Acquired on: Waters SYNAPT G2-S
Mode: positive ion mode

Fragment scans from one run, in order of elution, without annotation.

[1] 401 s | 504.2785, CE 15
329.172, 100
330.173, 25
328.188, 16
331.178, 4
227.071, 3
504.276, 2
327.191, 2
329.205, 2
330.205, 2
199.073, 2
151.041, 1
447.028, 1
226.061, 1
331.188, 1
320.133, 1
330.739, 1
113.050, 1
125.041, 1
179.093, 1
291.127, 1
329.213, 1
396.237, 1

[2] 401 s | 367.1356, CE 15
127.076, 100
140.003, 100
161.062, 100
187.113, 89
199.024, 79
202.015, 76
326.111, 70
145.100, 65
197.129, 63
191.143, 62
308.126, 62
253.196, 60
157.105, 59
250.089, 57
283.160, 57
321.194, 57
264.093, 56
161.045, 54
181.098, 54
279.123, 54
333.791, 51
267.088, 49

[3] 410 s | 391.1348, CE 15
145.103, 100
215.101, 70
215.107, 68
131.086, 64
375.217, 61
314.987, 55
165.980, 51
228.145, 49
169.064, 43
335.146, 40
203.030, 38
166.932, 37
235.148, 37
110.977, 36
263.055, 36
351.148, 36
195.100, 35
321.238, 34
135.117, 33
175.990, 32
257.934, 32
266.833, 32

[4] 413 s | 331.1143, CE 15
107.087, 100
247.100, 81
103.025, 71
131.087, 66
232.075, 60
209.064, 56
177.112, 55
210.136, 54
273.080, 53
210.219, 53
132.068, 51
141.092, 51
173.128, 49
163.004, 47
171.999, 46
269.104, 45
163.072, 44
231.834, 44
159.114, 42
181.056, 41
252.102, 41
263.130, 41

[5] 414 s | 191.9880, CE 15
126.033, 100
165.070, 98
132.038, 95
178.076, 84
135.082, 70
131.084, 66
152.083, 61
115.053, 55
107.049, 54
190.069, 52
105.069, 45
152.064, 34
160.016, 34
179.078, 34
165.075, 18

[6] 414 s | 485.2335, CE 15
311.199, 100
311.190, 70
470.292, 34
312.199, 29
413.264, 29
311.182, 24
180.960, 22
371.129, 21
217.032, 20
311.222, 20
428.214, 20
269.101, 19
445.240, 19
249.131, 18
291.120, 17
157.104, 16
425.162, 16
469.348, 16
311.162, 16
144.088, 15
294.741, 15
313.173, 15

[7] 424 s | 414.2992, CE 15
105.070, 100
414.299, 99
213.164, 90
145.103, 77
109.101, 71
119.087, 70
147.116, 67
369.092, 65
340.273, 63
135.118, 63
339.265, 59
183.118, 56
173.098, 54
209.134, 53
321.260, 52
133.101, 50
203.144, 50
157.092, 47
203.906, 45
189.166, 44
402.401, 44
265.194, 42

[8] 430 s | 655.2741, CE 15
655.279, 100
655.265, 75
495.842, 12
533.243, 8
537.251, 7
541.278, 6
195.008, 6
226.889, 6
405.206, 6
608.242, 6
132.079, 5
458.125, 5
116.972, 5
601.022, 5
524.237, 5
460.260, 5
543.188, 5
405.073, 5
494.250, 5
524.228, 4
595.203, 4
596.272, 4

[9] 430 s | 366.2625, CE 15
159.117, 100
107.086, 84
292.079, 81
366.264, 79
200.023, 55
205.033, 55
141.074, 49
115.054, 48
248.101, 48
193.053, 45
264.850, 45
240.844, 41
105.072, 40
145.073, 40
171.063, 40
135.080, 39
326.345, 39
184.007, 37
299.184, 37
118.982, 36
165.036, 36
161.131, 35

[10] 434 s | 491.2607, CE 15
409.134, 100
199.020, 62
410.137, 40
491.258, 27
329.179, 26
311.166, 24
427.150, 18
255.110, 16
161.130, 16
136.923, 15
411.147, 15
195.957, 14
319.223, 14
427.139, 14
330.747, 14
317.211, 13
217.032, 12
299.199, 12
315.193, 11
299.106, 11
175.151, 10
311.161, 10

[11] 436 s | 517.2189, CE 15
517.219, 100
142.939, 66
288.724, 19
266.764, 18
228.949, 16
285.696, 16
411.272, 16
464.208, 16
321.250, 16
152.815, 14
376.030, 14
457.181, 13
219.233, 13
469.255, 13
475.054, 12
117.046, 12
218.223, 12
246.946, 12
313.152, 12
447.295, 12
246.311, 11
215.248, 11

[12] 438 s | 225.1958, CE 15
118.031, 100
129.068, 88
123.039, 82
121.051, 69
163.001, 67
141.070, 55
181.031, 53
128.064, 49
135.012, 49
148.913, 43
210.128, 39
154.080, 31
134.094, 31
151.057, 29

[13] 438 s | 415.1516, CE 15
373.161, 100
203.177, 94
145.103, 76
189.939, 76
131.087, 66
105.073, 65
168.987, 49
348.862, 48
276.984, 45
133.159, 44
239.177, 42
293.042, 42
315.092, 40
338.161, 40
157.065, 39
217.188, 39
287.135, 39
209.082, 39
193.157, 36
323.273, 34
335.011, 34
311.834, 33

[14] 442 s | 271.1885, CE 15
173.132, 100
255.210, 72
161.132, 65
119.084, 57
105.069, 53
147.115, 49
145.098, 33
187.146, 33
145.104, 33
153.021, 33
169.101, 31
175.151, 28
271.186, 26
192.012, 25
175.146, 24
106.076, 23
159.113, 22
202.100, 20
159.119, 19
227.179, 18
231.080, 18
243.086, 18

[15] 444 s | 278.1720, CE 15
201.048, 100
156.891, 88
202.050, 56
163.043, 39
221.154, 39
137.056, 34
148.822, 32
186.091, 32
187.081, 31
252.179, 31
106.969, 30
120.994, 30
130.903, 30
161.967, 30
249.110, 30
165.138, 29
224.940, 29
153.178, 28
198.930, 27
218.127, 27
270.171, 27
172.035, 26

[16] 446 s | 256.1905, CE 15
146.989, 100
200.132, 100
118.971, 80
150.932, 71
137.095, 69
171.119, 66
157.891, 64
200.869, 60
112.992, 58
118.921, 58
207.033, 58
202.066, 49
156.093, 44
240.932, 44
216.129, 42
113.986, 36
164.010, 36
129.069, 33
187.912, 33
194.992, 33
224.072, 33
120.058, 32

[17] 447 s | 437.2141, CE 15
103.056, 100
162.145, 76
422.715, 76
227.147, 69
136.050, 62
239.097, 62
330.842, 58
350.094, 58
193.048, 56
335.153, 53
311.082, 51
125.094, 49
165.041, 49
248.076, 44
287.137, 44
363.150, 44
227.125, 42
249.116, 42
268.042, 42
341.792, 42
190.092, 40
364.219, 40

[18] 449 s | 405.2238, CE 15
387.212, 100
387.205, 48
388.211, 21
405.218, 19
382.007, 16
314.826, 15
347.223, 14
405.227, 13
292.827, 12
349.191, 12
376.235, 11
375.303, 9
154.935, 9
201.003, 8
214.822, 8
280.167, 8
388.870, 8
300.883, 7
389.224, 7
188.120, 7
263.135, 7
328.964, 7

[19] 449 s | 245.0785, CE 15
161.125, 100
149.089, 97
158.100, 90
211.076, 72
101.989, 66
105.069, 64
179.082, 59
134.099, 56
124.087, 51
120.081, 49
135.089, 49
161.117, 49
205.990, 49
216.266, 45
108.044, 38
128.064, 38

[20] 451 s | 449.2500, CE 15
449.250, 100
431.240, 68
432.243, 31
361.164, 8
433.246, 5
362.174, 5
432.272, 4
262.858, 3
215.183, 3
431.218, 3
322.752, 3
408.197, 3
105.070, 3
361.197, 2
369.306, 2
107.088, 2
279.132, 2
235.155, 2
381.843, 2
141.019, 2
339.269, 2
120.037, 2

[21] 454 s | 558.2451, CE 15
438.297, 100
439.295, 32
142.938, 32
460.275, 17
558.244, 15
119.009, 14
551.951, 9
441.312, 8
198.044, 7
414.282, 7
166.075, 7
461.281, 7
451.696, 6
144.943, 6
196.063, 6
518.155, 5
515.130, 5
498.242, 5
375.804, 5
510.547, 5
176.153, 5
375.102, 5

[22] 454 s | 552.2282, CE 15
524.303, 100
377.270, 93
454.255, 85
243.076, 79
377.167, 77
169.053, 75
423.477, 69
506.980, 64
370.311, 62
411.308, 61
454.264, 57
519.543, 54
377.210, 52
329.063, 51
477.190, 51
375.256, 48
410.109, 48
540.210, 48
299.134, 46
360.297, 46
377.233, 46
323.274, 41

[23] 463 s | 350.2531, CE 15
258.888, 100
129.067, 82
305.189, 82
240.077, 74
284.054, 72
334.022, 72
233.143, 67
115.056, 62
313.865, 59
223.101, 56
250.866, 56
307.157, 56
328.164, 54
145.066, 51
190.106, 46
313.063, 46
246.128, 41
335.275, 38

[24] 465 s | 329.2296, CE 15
329.232, 100
250.831, 23
147.093, 22
271.161, 19
208.110, 14
124.006, 13
144.079, 13
200.086, 13
220.261, 13
291.191, 12
130.068, 11
165.112, 11
153.057, 11
148.037, 11
227.887, 10
290.109, 10
208.889, 9
242.872, 9
297.125, 9
319.688, 9
154.078, 8
270.124, 8

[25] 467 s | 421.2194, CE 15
338.088, 100
379.223, 71
240.844, 59
250.160, 58
201.036, 51
202.993, 47
304.133, 44
205.135, 42
206.860, 42
222.904, 42
317.726, 42
319.811, 37
336.110, 37
391.759, 37
404.242, 37
366.176, 36
319.012, 32
322.727, 32
118.969, 30
311.158, 27
313.309, 27
277.171, 25

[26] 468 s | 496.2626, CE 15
496.258, 100
210.011, 51
282.793, 32
189.145, 27
301.122, 25
389.207, 24
423.390, 22
192.076, 20
442.797, 20
139.895, 20
371.326, 20
185.033, 19
257.240, 19
403.357, 19
355.207, 18
361.335, 17
313.665, 17
384.777, 17
250.142, 17
252.242, 17
290.757, 17
328.770, 17

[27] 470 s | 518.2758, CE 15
518.281, 100
498.685, 77
518.270, 64
152.104, 48
301.073, 39
149.060, 38
275.124, 36
342.244, 34
339.140, 33
481.535, 32
321.038, 31
190.079, 29
192.981, 27
219.174, 27
357.136, 27
144.979, 24
313.226, 24
458.364, 24
336.154, 23
341.210, 23
373.203, 23
256.883, 22

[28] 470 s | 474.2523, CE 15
474.254, 100
259.875, 42
455.298, 31
270.841, 28
367.189, 23
201.117, 23
280.858, 23
405.197, 22
143.106, 20
163.146, 20
351.138, 17
375.197, 17
313.279, 15
352.138, 15
204.178, 14
250.179, 14
326.097, 14
298.836, 13
392.198, 13
402.115, 13
220.862, 12
441.293, 12

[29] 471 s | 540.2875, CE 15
540.287, 100
540.296, 38
518.715, 13
363.284, 8
259.119, 6
366.765, 6
523.267, 6
266.856, 5
285.813, 5
363.241, 5
318.981, 5
404.889, 4
428.839, 4
478.782, 4
477.005, 4
483.223, 4
200.864, 4
282.875, 4
444.756, 4
270.903, 3
367.239, 3

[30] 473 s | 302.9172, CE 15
302.916, 100
184.921, 78
185.928, 68
182.924, 67
231.741, 52
120.095, 42
290.066, 40
245.239, 38
259.871, 38
284.346, 37
260.790, 36
140.836, 33
189.913, 33
220.808, 33
151.989, 33
183.933, 31
270.971, 31
289.141, 28
170.850, 27
115.054, 27
165.826, 26
190.089, 26

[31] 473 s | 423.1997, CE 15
275.040, 100
423.200, 85
126.880, 81
198.072, 58
331.948, 58
341.366, 55
367.097, 55
114.090, 51
281.020, 46
291.746, 46
385.143, 45
293.122, 43
145.103, 39
264.143, 37
404.272, 36
185.094, 34
304.820, 34
348.705, 33
247.778, 31
318.178, 31
326.012, 31
191.151, 30

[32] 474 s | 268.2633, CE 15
268.263, 100
227.178, 6
148.090, 6
105.073, 5
141.066, 5
177.068, 5
130.045, 5
213.115, 5
159.107, 4
236.087, 4
229.002, 4
123.117, 3
205.263, 3
180.093, 3
109.102, 2
179.071, 2
106.050, 2

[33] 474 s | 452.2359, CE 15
338.321, 100
367.423, 100
272.788, 95
267.102, 92
198.995, 89
270.037, 89
276.154, 84
281.130, 81
199.024, 75
278.859, 73
255.031, 68
300.841, 68
386.097, 68
300.141, 59
209.022, 57
365.863, 57
411.104, 54
194.859, 51
305.144, 51
379.247, 49
179.142, 41
348.825, 41

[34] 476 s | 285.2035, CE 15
139.074, 100
193.245, 84
224.199, 65
183.101, 62
137.956, 61
277.190, 57
181.996, 56
179.127, 54
276.177, 51
217.802, 50
221.114, 46
133.836, 45
155.184, 45
266.246, 44
198.842, 40
145.996, 39
257.728, 39
108.932, 38
210.031, 37
148.990, 37
239.786, 37
248.852, 37

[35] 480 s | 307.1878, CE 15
264.196, 100
129.021, 81
207.117, 81
224.891, 67
205.132, 56
174.915, 47
199.947, 47
134.978, 44
225.076, 42
245.892, 42
210.968, 39

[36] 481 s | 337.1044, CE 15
337.103, 100
207.127, 21
335.281, 20
107.093, 19
140.941, 18
104.867, 16
153.002, 15
319.988, 15
220.808, 14
318.091, 14
220.152, 13
275.136, 13
318.694, 12
320.102, 12
197.793, 12
226.812, 12
258.848, 12
218.915, 11
289.027, 10
138.933, 10
141.938, 10
168.911, 10

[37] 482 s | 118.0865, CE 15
118.087, 100

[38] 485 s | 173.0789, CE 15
100.956, 100
158.072, 87
141.066, 83

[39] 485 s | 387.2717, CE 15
387.268, 100
367.277, 37
318.167, 33
361.681, 30
132.102, 27
195.913, 24
290.834, 18
133.108, 15
262.076, 15
269.117, 14
269.247, 13
248.883, 13
276.855, 13
149.021, 12
177.011, 12
158.973, 11
312.863, 10
384.784, 10
187.931, 10

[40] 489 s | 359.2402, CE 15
359.241, 100
277.980, 8
233.142, 5
100.969, 5
212.945, 4
325.189, 4
295.348, 4
268.903, 4
337.213, 4
188.921, 4
246.072, 3
263.898, 3
304.339, 3
350.966, 3
197.160, 3
282.813, 3
142.887, 3
160.858, 3
349.985, 3
186.145, 3
244.169, 3
264.313, 3

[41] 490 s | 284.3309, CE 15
284.333, 100
223.909, 4
168.044, 3
172.859, 3
143.085, 3
160.858, 3
204.252, 3
160.849, 3
202.122, 3
256.123, 3
280.910, 3
245.127, 2
236.106, 2
190.128, 2
162.072, 2
228.896, 2
221.938, 2

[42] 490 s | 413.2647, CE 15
396.220, 100
319.923, 60
226.127, 34
374.186, 32
224.085, 28
162.942, 27
343.836, 25
338.204, 21
198.959, 20
242.865, 20
156.890, 19
163.995, 19
260.818, 19
291.112, 19
311.079, 19
316.874, 19
356.798, 19
385.875, 19
245.875, 18
170.108, 16
227.150, 16
300.888, 16

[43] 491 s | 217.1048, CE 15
137.925, 100
123.028, 76
149.084, 61
190.140, 58
203.083, 58
160.100, 45
118.927, 42

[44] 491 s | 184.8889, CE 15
140.050, 100
167.971, 76
160.112, 72
100.958, 56

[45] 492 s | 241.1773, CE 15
241.176, 100
107.126, 74
224.791, 57
137.117, 53
121.012, 48
103.976, 45
159.956, 44
149.070, 37
204.200, 37
180.210, 36
236.798, 36
145.885, 33
193.827, 31
201.052, 31
205.975, 30
145.187, 29
179.994, 29
226.907, 29
227.038, 29
188.121, 28
179.918, 27
230.826, 27

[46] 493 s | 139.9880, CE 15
117.278, 100
133.867, 40
116.507, 35

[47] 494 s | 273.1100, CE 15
190.088, 100
176.115, 63
192.938, 38
160.074, 32
169.085, 30
249.821, 28
132.041, 25
145.098, 25
132.904, 23
231.780, 23

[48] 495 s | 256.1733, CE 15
227.106, 100
198.878, 67
105.069, 65
156.892, 49
136.848, 37
191.044, 37
155.869, 35

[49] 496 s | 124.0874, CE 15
106.042, 100
124.087, 93
102.908, 75
110.025, 64
107.861, 52
114.894, 48
114.904, 46
106.857, 34
112.998, 32
113.892, 29

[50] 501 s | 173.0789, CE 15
110.028, 100
130.070, 100
117.969, 80
129.886, 75
145.929, 68
115.839, 66
149.837, 66
148.170, 64
132.054, 61
138.036, 59
142.947, 57
152.198, 52
116.994, 52
153.040, 52
127.116, 50
144.080, 50
160.087, 50
163.825, 50
139.867, 47
153.975, 45
156.981, 45
160.948, 45

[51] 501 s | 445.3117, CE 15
445.313, 100
286.843, 4
214.835, 4
351.381, 4
155.035, 3
229.940, 3
218.858, 3
140.069, 3
244.894, 3
324.082, 3
423.852, 3
167.828, 2
222.878, 2
242.123, 2
338.969, 2
346.075, 2
427.938, 2
186.883, 2
265.178, 2
328.369, 2
392.100, 2
329.385, 2

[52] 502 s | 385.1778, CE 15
288.299, 100
286.136, 93
159.078, 84
147.117, 77
263.131, 68
174.952, 66
317.121, 66
216.251, 52
152.061, 48
181.098, 43
184.889, 43
284.029, 43
298.851, 43
208.089, 36
250.854, 36
214.056, 34
264.791, 34
385.175, 32

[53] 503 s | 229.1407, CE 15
171.119, 100
174.126, 92
229.141, 78
160.090, 73
142.086, 68
111.064, 65
151.040, 65
100.076, 57
191.023, 51
123.023, 49
186.141, 46
130.049, 41
132.067, 41

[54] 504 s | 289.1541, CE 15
133.969, 100
165.861, 76
109.852, 62
201.053, 61
121.047, 58
148.984, 55
161.075, 52
108.894, 51
260.121, 46
151.907, 45
190.129, 45
277.972, 44
205.784, 43
225.951, 43
139.917, 41
240.290, 41
131.079, 40
135.820, 40
236.756, 40
126.924, 39
140.914, 39
215.794, 39

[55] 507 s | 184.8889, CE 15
146.088, 100
170.097, 68
101.957, 63
138.969, 63
115.055, 45
148.111, 42
100.958, 37

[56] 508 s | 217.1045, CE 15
135.095, 100
145.079, 60
145.306, 31

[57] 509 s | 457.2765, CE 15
457.277, 100
313.162, 1

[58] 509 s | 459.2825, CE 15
459.283, 100
314.165, 2

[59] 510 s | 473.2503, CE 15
473.252, 100
382.766, 15
337.727, 13
234.856, 11
322.865, 10
158.031, 9
301.175, 8
412.195, 8
164.923, 8
333.064, 8
165.036, 7
232.831, 7
267.889, 7
411.148, 7
230.134, 6
393.407, 6
407.046, 6
351.164, 5
200.860, 5
348.136, 5
256.017, 5
408.754, 5

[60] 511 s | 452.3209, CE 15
385.181, 100
280.962, 87
155.069, 69
280.996, 65
248.032, 49
360.826, 49
218.108, 47
309.955, 44
339.159, 44
226.925, 42
366.155, 42
105.070, 40
202.072, 40
146.087, 36
147.126, 36
369.213, 36
186.912, 35
305.794, 35
446.898, 35
281.794, 33
407.112, 33
112.074, 27

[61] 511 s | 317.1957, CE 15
134.973, 100
184.784, 46
131.083, 30
241.084, 20
120.095, 17
126.887, 17
133.100, 16
256.834, 16

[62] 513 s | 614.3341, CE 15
614.331, 100
495.731, 9
412.736, 7
188.211, 7
538.955, 6
598.670, 6
357.087, 5
484.234, 5
273.946, 5
300.803, 5
377.852, 5
392.729, 5
455.453, 5
255.958, 5
540.530, 5
390.091, 4
184.891, 4
360.805, 4
441.311, 4
397.111, 4
311.052, 4
573.864, 4

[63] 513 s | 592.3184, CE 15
592.320, 100
353.179, 7
410.426, 6
471.099, 5
205.071, 5
332.216, 4
342.819, 4
375.191, 4
509.042, 4
320.759, 4
494.260, 4
422.993, 4
284.847, 3
366.828, 3
188.009, 3
235.166, 3
502.157, 3
529.717, 3
347.164, 3
432.813, 3
460.688, 3
507.274, 3
